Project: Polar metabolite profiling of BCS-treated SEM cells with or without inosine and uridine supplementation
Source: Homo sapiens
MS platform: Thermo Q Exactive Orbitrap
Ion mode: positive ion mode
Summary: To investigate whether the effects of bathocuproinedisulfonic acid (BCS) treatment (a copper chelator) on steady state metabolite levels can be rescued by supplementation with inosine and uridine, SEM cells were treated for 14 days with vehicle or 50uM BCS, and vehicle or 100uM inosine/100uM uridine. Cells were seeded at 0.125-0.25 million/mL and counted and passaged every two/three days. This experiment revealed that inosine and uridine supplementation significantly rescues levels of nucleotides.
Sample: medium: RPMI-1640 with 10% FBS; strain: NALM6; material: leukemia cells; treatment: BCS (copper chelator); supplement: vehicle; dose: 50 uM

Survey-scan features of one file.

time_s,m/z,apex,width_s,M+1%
436,387.089,1.3e5,16,-
437,198.149,2.1e5,78,-
437,273.058,2.0e5,21,-
437,220.101,1.8e5,10,-
437,283.078,1.6e5,66,-
437,422.337,1.5e5,25,-
437,317.047,1.4e5,14,-
437,216.050,1.4e5,18,-
437,345.042,1.1e5,15,-
437,335.058,1.1e5,21,-
439,291.068,5.8e5,13,-
439,395.995,1.4e5,20,-
440,136.112,3.6e5,109,-
440,213.160,1.5e5,14,-
440,350.326,1.3e5,16,-
440,150.112,1.2e5,10,-
440,123.080,1.2e5,16,-
441,132.060,4.6e5,5,-
441,104.103,1.9e5,16,-
441,428.384,1.6e5,22,-
441,238.092,1.4e5,31,-
441,155.107,1.3e5,13,-
442,129.018,1.7e5,12,-
442,258.136,1.6e5,8,-
442,482.405,1.5e5,31,-
443,366.132,4.3e5,12,-
443,111.055,2.3e5,82,-
443,302.243,1.9e5,59,-
443,170.096,1.4e5,6,-
443,71.939,1.3e5,5,-
443,95.060,1.3e5,8,-
444,296.131,9.0e5,114,-
444,402.132,7.0e5,21,-
444,327.008,2.7e5,72,-
444,410.374,2.0e5,91,-
444,200.164,1.7e5,65,-
444,227.102,1.6e5,51,-
444,174.128,1.6e5,12,-
444,120.044,1.6e5,5,-
444,228.054,1.3e5,6,-
445,258.140,3.7e5,11,-
445,136.022,2.5e5,182,-
445,146.165,2.4e5,22,-
447,294.108,2.7e5,8,-
447,175.072,2.7e5,11,-
447,251.185,2.6e5,91,-
447,265.111,2.4e5,29,-
447,202.180,2.4e5,10,-
447,295.211,2.0e5,166,-
447,101.071,1.6e5,30,-
448,258.083,6.8e5,9,-
448,71.073,5.9e5,10,-
448,258.144,4.1e5,8,-
448,676.061,3.3e5,6,-
448,189.196,2.9e5,13,-
448,194.118,2.9e5,54,-
449,290.134,4.5e5,17,-
449,71.072,2.4e5,14,-
449,281.139,2.2e5,72,-
449,194.085,2.1e5,76,-
450,430.127,4.1e5,18,-
450,119.085,2.6e5,21,-
450,143.034,1.7e5,29,-
451,98.984,1.1e6,11,-
451,515.212,7.7e5,13,-
451,258.061,3.8e5,25,-
451,499.215,3.7e5,8,-
451,185.077,2.0e5,9,-
452,292.102,1.1e6,14,-
452,332.094,9.2e5,30,-
452,71.073,8.4e5,7,-
452,132.026,7.5e5,10,-
452,72.055,7.1e5,9,-
452,283.109,5.8e5,21,-
452,316.163,4.4e5,11,-
452,296.065,4.1e5,14,-
452,71.072,4.1e5,10,-
452,445.162,3.7e5,8,-
452,188.176,2.9e5,45,-
453,132.106,1.1e6,6,-
453,446.159,9.2e5,16,-
453,132.056,6.7e5,21,-
453,166.062,6.5e5,21,-
453,258.075,5.3e5,14,-
455,262.103,9.2e5,13,-
455,87.079,8.4e5,19,-
455,156.077,7.2e5,31,-
455,441.131,4.3e5,22,-
455,79.228,2.8e5,16,-
456,688.111,6.8e5,13,-
457,361.086,7.5e5,21,-
457,405.208,4.2e5,14,-
457,255.096,3.9e5,22,-
457,143.034,3.8e5,15,-
457,394.134,3.7e5,31,-
457,270.148,3.2e5,21,-
457,115.050,3.1e5,17,-
458,263.146,7.7e5,11,-
458,716.059,6.2e5,13,-
458,734.567,5.4e5,22,-
